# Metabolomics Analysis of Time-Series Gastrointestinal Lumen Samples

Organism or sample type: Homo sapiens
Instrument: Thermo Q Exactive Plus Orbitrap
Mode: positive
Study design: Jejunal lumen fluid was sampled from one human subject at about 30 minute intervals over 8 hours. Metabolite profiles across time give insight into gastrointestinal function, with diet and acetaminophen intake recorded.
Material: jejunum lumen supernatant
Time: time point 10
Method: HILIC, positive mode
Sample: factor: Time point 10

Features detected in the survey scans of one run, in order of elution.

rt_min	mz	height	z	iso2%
3.14	74.097	1.8e6	-	-
3.14	431.385	5.1e5	-	-
3.15	280.155	2.1e6	1	-
3.15	123.100	7.2e5	-	-
3.15	134.097	5.8e5	-	-
3.15	214.102	8.8e5	-	-
3.15	88.112	8.2e5	-	-
3.16	60.045	7.4e5	-	-
3.17	77.039	1.6e6	1	-
3.18	202.144	5.6e5	-	-
3.19	230.103	8.3e5	-	-
3.19	60.045	6.8e5	-	-
3.19	132.102	6.6e5	-	-
3.19	224.092	2.9e5	-	-
3.21	102.128	1.3e6	-	-
3.23	132.102	1.3e6	-	-
3.24	214.102	8.6e5	-	-
3.24	61.040	1.1e6	-	-
3.25	431.394	2.6e6	1	5
3.25	146.118	1.8e6	-	-
3.26	204.102	9.1e5	-	-
3.27	214.145	5.0e5	-	-
3.29	151.146	2.2e6	-	-
3.29	74.097	1.8e6	-	-
3.29	61.040	9.0e5	-	-
3.30	88.112	8.8e5	-	-
3.30	214.035	4.3e5	-	-
3.31	605.335	8.4e5	1	6
3.31	214.033	6.2e5	-	-
3.31	91.069	1.8e6	-	-
3.32	214.150	4.1e5	-	-
3.33	123.100	2.7e6	-	-
3.33	87.044	9.8e5	1	-
3.33	482.349	5.1e5	1	-
3.33	149.137	3.6e5	-	-
3.34	74.097	1.8e6	-	-
3.34	178.123	4.0e5	-	-
3.34	214.123	2.9e5	-	-
3.34	107.073	2.9e5	-	-
3.37	86.097	3.2e5	-	-
3.37	266.103	1.4e6	1	-
3.37	191.071	6.9e5	-	-
3.37	190.087	4.6e5	-	-
3.37	386.327	2.9e5	-	-
3.38	77.039	1.5e6	1	-
3.38	214.102	9.2e5	-	-
3.38	135.102	7.0e5	-	-
3.39	431.384	5.4e5	-	-
3.40	424.343	1.8e6	1	-
3.40	230.103	9.8e5	-	-
3.40	214.148	6.3e5	-	-
3.41	88.112	8.1e5	-	-
3.41	214.029	3.1e5	-	-
3.41	633.257	2.9e5	-	-
3.42	102.128	1.3e6	-	-
3.42	570.311	2.0e6	1	-
3.43	74.097	1.7e6	-	-
3.43	400.343	1.3e6	1	-
3.44	224.092	3.1e5	1	-
3.45	403.362	2.7e6	1	4
3.47	77.039	1.5e6	1	-
3.48	88.112	8.7e5	-	-
3.48	102.128	1.3e6	-	-
3.48	484.364	3.4e5	-	-
3.49	398.327	1.3e6	1	-
3.51	431.394	1.3e6	1	5
3.51	123.100	8.9e5	-	-
3.51	319.130	5.7e5	-	-
3.51	301.119	4.0e5	1	-
3.51	92.037	3.2e5	-	-
3.51	422.328	3.9e5	-	-
3.52	282.119	2.3e6	1	-
3.53	74.097	1.7e6	-	-
3.53	214.030	4.3e5	-	-
3.54	60.045	7.0e5	-	-
3.54	214.035	3.7e5	-	-
3.55	426.359	2.1e6	1	-
3.55	296.135	9.9e5	-	-
3.55	310.151	5.4e5	1	-
3.55	287.074	3.4e5	-	-
3.55	324.166	3.2e5	-	-
3.55	74.097	1.7e6	-	-
3.56	164.107	8.8e5	1	-
3.57	446.327	4.6e5	1	-
3.57	509.396	3.4e5	1	-
3.57	534.347	1.9e6	-	-
3.57	88.112	7.8e5	-	-
3.58	209.093	3.5e5	1	-
3.60	212.104	1.5e6	1	15
3.60	226.119	1.3e6	1	-
3.60	195.077	5.7e5	1	-
3.60	535.350	5.1e5	-	-
3.60	464.338	4.3e5	-	-
3.61	259.202	7.1e5	1	-
3.61	396.312	5.3e5	1	-
3.61	214.030	3.4e5	-	-
3.61	342.265	1.6e6	1	-
3.62	116.107	3.1e5	-	-
3.63	220.118	1.7e6	1	-
3.64	394.296	8.4e5	1	-
3.65	424.343	1.0e6	1	-
3.65	607.350	2.9e5	1	-
3.65	118.065	2.7e6	-	-
3.65	245.096	4.4e5	1	-
3.65	124.087	4.1e5	-	-
3.66	120.081	7.3e5	-	-
3.67	400.343	7.1e5	1	-
3.68	382.296	2.1e6	1	2
3.68	74.097	1.7e6	-	-
3.68	77.039	1.5e6	-	-
3.68	60.045	7.7e5	-	-
3.68	214.145	5.1e5	-	-
3.69	403.362	1.5e6	1	5
3.69	356.280	1.4e6	1	-
3.69	372.312	8.6e5	1	-
3.69	214.031	5.1e5	-	-
3.70	375.331	2.6e6	1	3
3.70	150.092	5.5e5	-	-
3.71	92.037	3.5e5	-	-
3.72	74.097	1.6e6	-	-
3.73	465.333	1.9e6	1	8
3.73	398.327	8.3e5	1	-
3.73	245.150	4.2e5	-	-
3.73	168.066	2.9e5	-	-
3.75	60.045	8.1e5	-	-
3.75	103.131	7.9e5	-	-
3.76	214.102	1.0e6	-	-
3.76	141.001	2.5e6	-	-
3.76	392.280	9.2e5	1	-
3.78	88.112	8.9e5	-	-
3.79	111.092	5.7e5	-	-
3.81	103.131	8.6e5	-	-
3.81	139.051	8.0e5	-	-
3.82	60.045	8.4e5	-	-
3.83	178.123	1.9e6	1	-
3.83	92.037	3.3e5	-	-
3.85	368.280	2.5e6	1	-
3.86	200.107	4.6e5	-	-
3.87	451.316	5.2e5	-	-
3.88	382.296	1.6e6	1	-
3.88	448.270	5.0e5	1	-
3.89	896.610	1.0e6	-	-
3.89	74.097	1.6e6	-	-
3.89	245.187	3.9e5	-	-
3.90	189.111	4.7e5	-	-
3.91	375.331	1.8e6	1	3
3.91	166.123	5.6e5	-	-
3.91	214.030	4.3e5	1	-
3.92	895.607	2.0e6	-	-
3.92	112.074	8.7e5	-	-
3.92	372.312	6.2e5	1	-
3.92	897.613	3.3e5	-	-
3.93	112.077	4.7e5	-	-
3.93	124.076	4.6e5	-	-
3.93	430.296	3.3e5	-	-
3.94	410.291	5.4e5	1	-
3.94	495.371	5.4e5	-	-
3.94	355.264	3.1e5	-	-
3.94	158.082	3.1e5	-	-
3.95	118.065	2.6e6	-	-
3.95	470.289	1.6e6	1	-
3.95	108.081	1.1e6	-	-
3.95	479.349	4.2e5	-	-
3.95	214.151	3.3e5	-	-
3.95	251.139	3.2e5	-	-
3.95	91.054	3.1e5	-	-
3.96	88.112	8.4e5	-	-
3.99	88.112	9.0e5	-	-
3.99	392.280	7.0e5	1	-
4.01	74.097	1.6e6	-	-
4.01	344.280	1.5e6	-	-
4.01	227.103	4.9e5	1	-
4.03	484.364	1.7e6	1	-
4.03	345.284	3.5e5	-	-
4.04	88.112	8.7e5	-	-
4.04	214.034	5.7e5	-	-
4.05	238.072	1.2e6	1	-
4.05	283.130	5.1e5	-	-
4.06	136.076	3.1e5	-	-
4.07	180.066	2.9e5	-	-
4.08	74.097	1.6e6	-	-
4.09	222.077	5.1e5	1	-
4.09	358.271	4.7e5	1	-
4.10	240.098	5.2e5	-	-
4.11	190.087	3.5e5	-	-
4.11	214.150	4.8e5	-	-
4.11	534.347	2.9e5	-	-
4.13	114.128	2.8e5	-	-
4.14	77.039	1.4e6	-	-
4.14	163.133	1.1e6	-	-
4.14	77.039	1.5e6	-	-
4.14	214.146	5.2e5	-	-
4.14	218.118	5.2e5	-	-
4.15	174.092	1.1e6	1	-
4.15	88.112	9.5e5	-	-
4.16	60.045	8.1e5	1	-
4.17	431.385	5.6e5	-	-
4.17	112.112	4.7e5	-	-
4.17	214.150	4.0e5	-	-
4.17	366.265	3.4e5	1	-
